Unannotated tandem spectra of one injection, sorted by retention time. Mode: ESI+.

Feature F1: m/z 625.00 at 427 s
Dominant (> 25 %):
149.0237	207.0656	265.1077	268.2060	272.2378	275.1627	284.2377	286.2534	298.2534	339.1572	511.1574	515.2264
Intermediate (5–25 %):
84.9601	91.0544	105.0702	107.0862	119.0855	201.0477	229.0481	250.1593	274.2534	279.0937	280.2061	282.2221	287.2570	294.2205	296.2379	309.1313	333.2038	347.1841	349.1995	373.1992	467.3079	560.2476	609.2695	623.3969

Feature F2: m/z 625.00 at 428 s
Dominant (> 25 %):
149.0238	207.0656	265.1077	272.2382	275.1624	284.2380	286.2535	298.2533	511.1585	560.2488
Intermediate (5–25 %):
84.9600	91.0547	105.0702	123.0808	201.0469	229.0479	250.1590	268.2067	274.2541	279.0946	280.2063	282.2217	285.2407	287.2567	294.2211	296.2372	300.2689	333.2042	335.1866	339.1575	349.1977	391.2109	515.2279	529.2646	532.2868	623.3969

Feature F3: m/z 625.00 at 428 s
Dominant (> 25 %):
149.0236	207.0660	265.1078	268.2060	272.2384	284.2376	286.2537	298.2536	560.2488
Intermediate (5–25 %):
84.9598	91.0545	119.0864	201.0475	229.0476	235.1353	250.1599	266.1914	274.2547	275.1623	279.0935	280.2070	282.2223	287.2575	292.2071	294.2213	296.2381	299.2578	333.2040	339.1577	347.1839	349.1980	391.2100	511.1578	519.1856	529.2625	532.2865

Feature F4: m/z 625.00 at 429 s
Dominant (> 25 %):
149.0236	207.0656	229.0477	265.1079	272.2377	280.2057	284.2376	286.2534	298.2534	532.2856	560.2480
Intermediate (5–25 %):
84.9602	91.0546	201.0476	250.1591	266.1902	268.2066	274.2536	275.1630	279.0939	282.2216	287.2571	292.2057	294.2216	296.2379	299.2575	300.2681	333.2047	335.1870	347.1826	349.1973	425.1583	511.1592	519.1837	529.2623	532.7859

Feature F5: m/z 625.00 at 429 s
Dominant (> 25 %):
149.0235	207.0661	265.1078	272.2379	280.2065	282.2222	284.2374	286.2535	298.2534	532.2846
Intermediate (5–25 %):
84.9601	91.0546	201.0477	229.0480	250.1598	266.1910	268.2068	274.2538	275.1630	279.0942	287.2568	294.2222	296.2378	299.2560	300.2691	333.2044	335.1844	347.1843	349.1993	391.2108	425.1584	511.1574	519.1852	529.2604	532.7868	560.2471

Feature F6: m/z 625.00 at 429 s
Dominant (> 25 %):
149.0233	207.0658	229.0478	265.1075	272.2379	280.2067	282.2218	284.2373	286.2534	298.2533
Intermediate (5–25 %):
84.9600	91.0549	123.0809	201.0470	250.1602	254.1907	266.1915	268.2069	274.2538	275.1640	279.0953	287.2569	294.2216	296.2383	299.2574	300.2681	333.2022	335.2184	347.1828	349.1984	425.1594	511.1587	519.1853	532.2850	560.2467	573.2881

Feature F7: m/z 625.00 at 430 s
Dominant (> 25 %):
149.0238	207.0654	265.1075	272.2375	280.2068	284.2378	286.2536	296.2376	298.2532	519.1852
Intermediate (5–25 %):
84.9597	91.0550	105.0702	119.0861	201.0471	229.0474	250.1576	254.1913	266.1916	268.2068	274.2544	279.0939	282.2221	287.2572	294.2219	299.2571	300.2690	333.2047	347.1828	349.1995	351.2146	373.2000	405.2255	425.1583	560.2477	573.2875

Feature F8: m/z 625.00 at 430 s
Dominant (> 25 %):
149.0236	207.0655	265.1079	272.2388	280.2067	284.2379	286.2535	296.2384	298.2536	519.1840
Intermediate (5–25 %):
84.9602	91.0546	105.0703	201.0475	229.0477	254.1913	263.1640	266.1903	268.2060	274.2541	279.0939	282.2223	287.2573	294.2226	299.2569	300.2686	333.2036	335.1845	339.1585	347.1839	349.1973	373.1983	405.2263	425.1591	560.2492	573.2872

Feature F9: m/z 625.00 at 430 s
Dominant (> 25 %):
149.0235	207.0655	265.1072	272.2380	284.2374	286.2534	296.2378	298.2530	519.1849
Intermediate (5–25 %):
84.9604	91.0544	119.0860	123.0805	201.0470	229.0474	254.1907	263.1636	268.2063	274.2534	279.0937	280.2056	282.2218	287.2574	294.2221	299.2566	300.2685	333.2039	339.1584	347.1846	349.1974	373.1994	405.2243	425.1573	529.2582	560.2493	573.2860

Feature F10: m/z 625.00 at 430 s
Dominant (> 25 %):
149.0237	207.0658	265.1076	272.2391	280.2071	284.2376	286.2534	296.2380	298.2534	373.1989	519.1850
Intermediate (5–25 %):
84.9603	91.0548	105.0706	123.0808	201.0465	229.0480	254.1911	263.1640	268.2061	270.2238	274.2546	279.0944	282.2230	287.2565	294.2221	299.2574	300.2686	310.2552	333.2040	335.2178	339.1589	349.1983	353.1588	405.2257	560.2491

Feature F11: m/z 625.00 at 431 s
Dominant (> 25 %):
149.0236	207.0658	229.0482	265.1078	268.2069	284.2380	286.2536	296.2382	298.2534	353.1586	519.1845
Intermediate (5–25 %):
84.9598	91.0551	119.0861	123.0816	201.0481	214.2535	263.1636	270.2238	272.2379	274.2540	279.0936	280.2065	282.2213	287.2575	294.2221	299.2574	300.2680	333.2047	335.2192	339.1570	349.1982	373.1989	405.2245	559.2546	560.2503

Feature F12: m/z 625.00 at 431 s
Dominant (> 25 %):
149.0237	207.0655	214.2532	229.0473	265.1082	280.2067	284.2377	286.2531	296.2379	298.2533	353.1575	519.1840
Intermediate (5–25 %):
84.9601	91.0540	105.0704	123.0812	201.0471	263.1632	268.2068	272.2383	274.2534	279.0938	282.2218	287.2563	294.2230	299.2565	300.2683	310.2534	333.2043	349.1979	373.1989	520.1870	554.2977	559.2523	560.2513	573.2881

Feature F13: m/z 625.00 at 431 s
Dominant (> 25 %):
149.0238	207.0655	214.2535	265.1077	284.2374	286.2533	298.2534	353.1580	519.1835	559.2524
Intermediate (5–25 %):
84.9601	91.0546	119.0863	123.0809	201.0471	215.2566	229.0475	263.1632	268.2054	272.2386	274.2544	279.0943	280.2067	282.2216	287.2569	294.2225	296.2380	299.2562	300.2682	310.2532	333.2044	349.1981	373.2004	554.2988	560.2514	573.2869

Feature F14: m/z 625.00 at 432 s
Dominant (> 25 %):
207.0656	214.2534	286.2533	298.2534	519.1840	559.2516
Intermediate (5–25 %):
84.9603	91.0547	149.0238	201.0469	215.2565	229.0483	265.1075	268.2062	272.2377	274.2550	275.1616	279.0942	280.2066	282.2223	284.2372	287.2568	294.2224	296.2379	299.2568	300.2679	310.2543	331.1537	333.2040	349.1979	353.1581	473.1463	554.2966	554.8015	560.2529	573.2867

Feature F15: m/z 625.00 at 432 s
Dominant (> 25 %):
207.0653	214.2534	286.2535	298.2531	519.1840
Intermediate (5–25 %):
84.9604	91.0551	105.0703	149.0236	201.0469	215.2567	229.0473	265.1078	268.2055	272.2376	274.2531	279.0933	280.2068	282.2218	284.2369	287.2570	294.2224	296.2369	299.2561	300.2691	310.2540	331.1533	333.2026	349.1976	353.1570	473.1451	520.1877	554.2984	559.2524	560.2552	573.2876

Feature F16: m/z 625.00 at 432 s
Dominant (> 25 %):
149.0237	207.0657	214.2536	265.1078	284.2373	286.2534	298.2533	473.1453	519.1841
Intermediate (5–25 %):
84.9595	91.0546	105.0701	201.0472	215.2569	229.0475	268.2066	272.2378	274.2532	279.0938	280.2060	282.2223	287.2566	294.2220	296.2376	299.2568	300.2686	310.2537	331.1521	333.2039	349.2002	405.2253	511.1591	520.1879	559.2524	560.2521	573.2889

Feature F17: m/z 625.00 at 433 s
Dominant (> 25 %):
149.0236	207.0656	214.2536	265.1080	284.2370	286.2534	296.2377	298.2535	473.1450	519.1840
Intermediate (5–25 %):
84.9601	91.0543	105.0706	123.0812	201.0473	215.2578	229.0479	268.2068	272.2377	274.2542	275.1640	279.0948	280.2064	282.2227	287.2570	294.2227	299.2575	300.2682	331.1542	333.1673	333.2062	347.1833	349.1979	405.2272	511.1578	559.2524

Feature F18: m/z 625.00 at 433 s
Dominant (> 25 %):
149.0238	207.0655	214.2534	265.1080	284.2377	286.2534	298.2531	333.1684	473.1448	511.1578	519.1841
Intermediate (5–25 %):
84.9601	91.0543	105.0699	119.0858	123.0812	201.0469	229.0480	268.2071	272.2381	274.2538	275.1640	279.0939	280.2059	282.2220	287.2570	294.2224	296.2382	299.2560	300.2681	310.2545	333.2055	347.1844	349.1988	513.2667	520.1880

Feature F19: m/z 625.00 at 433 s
Dominant (> 25 %):
149.0238	207.0656	214.2537	265.1078	284.2379	286.2538	298.2533	333.1690	511.1583	519.1843
Intermediate (5–25 %):
84.9598	91.0547	105.0699	119.0860	123.0808	201.0470	229.0475	268.2064	272.2385	274.2536	275.1646	279.0939	280.2065	282.2229	287.2567	294.2217	296.2378	299.2565	300.2689	310.2535	333.2081	335.2211	347.1851	349.1996	473.1466	513.2653

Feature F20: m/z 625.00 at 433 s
Dominant (> 25 %):
149.0234	207.0657	265.1076	284.2378	286.2532	298.2534	300.2693	333.1692	511.1584	519.1842
Intermediate (5–25 %):
84.9601	91.0547	105.0701	119.0863	201.0471	214.2543	229.0478	268.2068	272.2377	274.2532	275.1629	279.0943	280.2068	282.2226	287.2570	294.2224	296.2382	299.1833	299.2576	310.2547	333.2056	335.2190	347.1855	349.1978	513.2676	573.2893

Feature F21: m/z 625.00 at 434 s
Dominant (> 25 %):
149.0236	207.0652	265.1071	284.2376	286.2532	298.2531	299.1833	333.1713	511.1574	519.1841
Intermediate (5–25 %):
84.9596	91.0548	105.0697	119.0862	123.0814	201.0467	229.0476	254.1918	268.2064	272.2379	274.2532	275.1627	279.0933	280.2061	282.2219	287.2569	296.2382	299.2566	300.2688	305.1729	310.2534	333.2063	347.1841	349.1976	513.2661	573.2866

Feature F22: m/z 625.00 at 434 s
Dominant (> 25 %):
149.0238	207.0659	265.1073	284.2372	286.2535	298.2536	299.1838	519.1842
Intermediate (5–25 %):
84.9598	91.0545	105.0703	119.0861	201.0476	229.0485	268.2066	272.2380	274.2537	275.1633	279.0948	280.2060	282.2225	287.2571	294.2223	296.2382	299.2582	300.2687	305.1735	310.2540	333.1660	333.2064	335.2194	349.1993	491.2393	511.1584	573.2886	576.3094

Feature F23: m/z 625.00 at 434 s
Dominant (> 25 %):
149.0237	207.0656	265.1081	284.2372	286.2538	298.2537	299.1843	519.1851
Intermediate (5–25 %):
84.9601	91.0547	201.0475	254.1916	256.2072	268.2071	272.2389	274.2537	279.0953	280.2070	281.1016	282.2226	287.2574	294.2230	296.2382	299.2578	300.1885	300.2690	305.1721	310.2530	333.2030	349.1977	453.1743	491.2380	573.2879	576.3122	609.1605	617.3159

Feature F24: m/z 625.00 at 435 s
Dominant (> 25 %):
149.0238	207.0655	265.1076	284.2380	286.2534	298.2529	299.1836	453.1740	519.1840
Intermediate (5–25 %):
84.9601	91.0546	172.1701	201.0469	228.2691	268.2058	272.2382	274.2547	279.0938	280.2069	281.1005	282.2227	287.2559	294.2217	296.2379	299.2570	300.2679	305.1739	310.2534	312.2686	333.2022	349.1985	491.2388	573.2867	576.3117	609.1580	617.3141

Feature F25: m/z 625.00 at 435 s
Dominant (> 25 %):
149.0237	207.0655	228.2691	265.1072	284.2381	286.2536	298.2530	299.1838	300.2684	333.2031	453.1750	519.1846	609.1586
Intermediate (5–25 %):
84.9597	91.0544	172.1699	201.0470	254.1906	268.2056	272.2373	274.2540	279.0941	280.2066	281.1002	282.2216	287.2567	294.2220	296.2380	299.2564	305.1723	310.2535	349.1972	405.2251	431.2598	491.2378	617.3120

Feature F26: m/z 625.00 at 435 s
Dominant (> 25 %):
149.0238	207.0661	228.2691	265.1083	284.2378	286.2537	298.2532	299.1838	300.2691	333.2032	453.1735	519.1842	609.1597
Intermediate (5–25 %):
84.9600	91.0545	172.1700	201.0475	268.2069	274.2537	279.0944	280.2061	281.1005	282.2226	287.2569	294.2221	296.2379	299.2578	305.1732	310.2531	347.1842	349.1970	405.2255	431.2589	491.2409	603.2783	617.3137

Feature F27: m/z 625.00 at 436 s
Dominant (> 25 %):
149.0232	207.0659	228.2692	265.1079	284.2376	286.2535	298.2534	299.1841	300.2691	333.2043	519.1852	603.2783
Intermediate (5–25 %):
84.9602	91.0546	123.0816	201.0472	229.2732	242.2861	274.2538	279.0939	280.2071	281.1001	282.2226	287.2573	294.2208	296.2380	299.2575	310.2528	347.1849	405.2261	431.2607	453.1737	505.3337	511.1580	569.1989	609.1588

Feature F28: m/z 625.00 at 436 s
Dominant (> 25 %):
149.0238	207.0653	228.2693	242.2853	265.1076	286.2539	298.2536	300.2688	333.2039	431.2615	511.1589	519.1854	603.2787
Intermediate (5–25 %):
84.9603	91.0549	201.0470	266.1909	268.2066	274.2538	279.0942	280.2061	282.2225	284.2386	287.2567	294.2217	296.2378	299.2579	310.2535	347.1836	405.2248	453.1747	505.3356	569.2007	569.2606	573.2899	609.1587

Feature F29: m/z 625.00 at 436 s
Dominant (> 25 %):
149.0235	207.0661	228.2691	242.2849	265.1078	284.2383	286.2534	298.2535	300.2690	333.2039	431.2610	511.1584	603.2783
Intermediate (5–25 %):
84.9604	201.0475	219.1872	266.1919	268.2063	274.2549	279.0937	280.2063	282.2219	287.2573	294.2224	296.2380	299.2580	310.2542	347.1826	405.2245	495.1270	505.3355	512.1625	519.1848	569.1981	569.2572	609.1583

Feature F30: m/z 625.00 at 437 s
Dominant (> 25 %):
149.0235	207.0656	219.1879	228.2692	242.2848	265.1076	284.2374	286.2535	298.2534	300.2689	333.2034	431.2613	495.1266	511.1575	603.2800
Intermediate (5–25 %):
84.9600	201.0471	266.1907	268.2061	274.2531	279.0933	280.2065	282.2215	287.2560	296.2384	299.2575	347.1826	405.2250	505.3343	512.1606	519.1841	569.1992	569.2581	583.2878	609.1585	617.3154

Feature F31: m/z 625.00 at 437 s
Dominant (> 25 %):
149.0236	207.0656	219.1872	242.2848	265.1079	286.2534	298.2536	300.2682	333.2035	431.2617	495.1273	505.3342	511.1579	617.3145
Intermediate (5–25 %):
84.9598	91.0550	123.0811	201.0473	228.2693	266.1909	268.2071	274.2538	279.0938	280.2067	282.2216	284.2371	287.2574	296.2378	299.2571	310.2533	347.1829	405.2255	496.1310	512.1616	583.2881	609.1583

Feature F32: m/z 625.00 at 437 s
Dominant (> 25 %):
149.0237	207.0659	219.1876	265.1075	286.2535	298.2535	333.2040	431.2609	495.1269	496.1307	505.3355	511.1581
Intermediate (5–25 %):
84.9600	91.0548	123.0810	201.0473	242.2845	266.1902	268.2069	274.2549	275.1621	279.0931	280.2070	282.2222	284.2377	287.2570	296.2385	299.2576	300.2693	310.2543	347.1854	349.1960	405.2251	512.1621	609.1597	617.3149

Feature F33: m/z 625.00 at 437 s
Dominant (> 25 %):
219.1877	286.2536	298.2535	431.2616	495.1271	511.1581
Intermediate (5–25 %):
84.9605	91.0544	149.0239	180.1396	201.0472	207.0659	265.1081	266.1909	268.2076	274.2543	275.1619	279.0942	280.2083	282.2228	284.2384	287.2560	294.2230	296.2392	299.2574	300.2686	310.2538	333.2036	347.1833	349.1986	405.2247	496.1297	505.3353	512.1628	569.2018	617.3149

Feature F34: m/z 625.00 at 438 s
Dominant (> 25 %):
286.2531	298.2536	431.2615	495.1268	505.3349	511.1583
Intermediate (5–25 %):
84.9601	91.0548	123.0805	149.0237	180.1389	201.0471	207.0658	219.1882	265.1083	268.2075	274.2544	275.1626	279.0943	280.2077	282.2219	284.2384	287.2574	294.2220	296.2390	299.2567	300.2682	310.2542	333.2051	349.1974	432.2654	496.1301	512.1624	561.2673	569.2013	617.3136

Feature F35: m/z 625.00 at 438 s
Dominant (> 25 %):
286.2535	298.2536	431.2608	495.1265	505.3346	511.1577
Intermediate (5–25 %):
84.9602	91.0545	149.0232	180.1390	201.0467	207.0657	219.1873	265.1070	268.2072	274.2544	275.1624	279.0940	280.2069	282.2213	284.2370	287.2572	294.2227	296.2371	299.2567	300.2683	310.2531	333.2040	349.1982	351.2157	432.2654	496.1305	506.3374	512.1625	561.2664	569.1999

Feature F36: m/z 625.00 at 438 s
Dominant (> 25 %):
149.0238	207.0657	265.1080	286.2534	298.2536	431.2614	495.1269	505.3354	511.1577	561.2677
Intermediate (5–25 %):
84.9597	91.0545	123.0818	180.1387	201.0473	268.2070	274.2539	275.1619	279.0939	280.2061	282.2230	284.2387	287.2566	294.2224	296.2380	299.2565	300.2681	310.2527	333.2036	349.1983	351.2141	432.2647	483.2563	496.1312	506.3373	569.2003

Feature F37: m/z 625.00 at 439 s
Dominant (> 25 %):
149.0236	207.0656	265.1076	286.2531	298.2534	300.2686	431.2613	495.1267	505.3344	511.1578	561.2674
Intermediate (5–25 %):
84.9599	91.0546	201.0468	268.2067	274.2534	275.1624	279.0945	280.2065	282.2220	284.2378	287.2568	288.2689	294.2228	296.2377	299.2571	310.2528	333.2048	347.1849	349.1977	351.2150	432.2649	496.1294	506.3394	562.2721	569.2007

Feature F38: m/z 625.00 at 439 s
Dominant (> 25 %):
149.0239	207.0661	265.1078	286.2537	298.2536	431.2616	495.1274	505.3352	561.2671
Intermediate (5–25 %):
84.9604	91.0549	201.0470	268.2071	274.2543	275.1616	279.0952	280.2065	282.2224	284.2377	287.2567	288.2679	294.2215	296.2378	299.2575	300.2686	310.2545	333.2038	335.2189	349.1985	351.2138	432.2654	506.3380	511.1576	560.2507	569.2000	617.3157

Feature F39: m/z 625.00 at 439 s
Dominant (> 25 %):
207.0656	265.1078	286.2533	298.2532	431.2611	505.3347	561.2663
Intermediate (5–25 %):
84.9601	91.0545	123.0815	149.0236	201.0467	268.2071	274.2537	275.1633	279.0938	280.2062	282.2218	284.2375	287.2573	288.2683	294.2219	299.2579	300.2691	310.2534	333.2033	349.1983	351.2131	424.1727	432.2643	495.1275	506.3382	511.1584	560.2490	569.2000	617.3142

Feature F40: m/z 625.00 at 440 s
Dominant (> 25 %):
207.0659	265.1082	286.2535	298.2535	431.2616	505.3347
Intermediate (5–25 %):
84.9600	91.0545	121.0287	149.0238	201.0473	268.2062	274.2537	279.0944	280.2055	282.2218	284.2374	287.2567	288.2688	294.2226	299.2578	300.2686	310.2540	312.2697	333.2049	347.1833	349.1987	351.2135	424.1721	432.2657	506.3385	511.1583	560.2476	561.2635	569.2001	617.3137

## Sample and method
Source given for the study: cover crops
Preparation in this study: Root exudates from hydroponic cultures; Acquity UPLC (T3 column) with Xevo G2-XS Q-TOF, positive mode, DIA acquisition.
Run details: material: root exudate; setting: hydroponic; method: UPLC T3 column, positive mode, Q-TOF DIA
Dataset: CoverCrop RootExudates LCMS/MS DIA
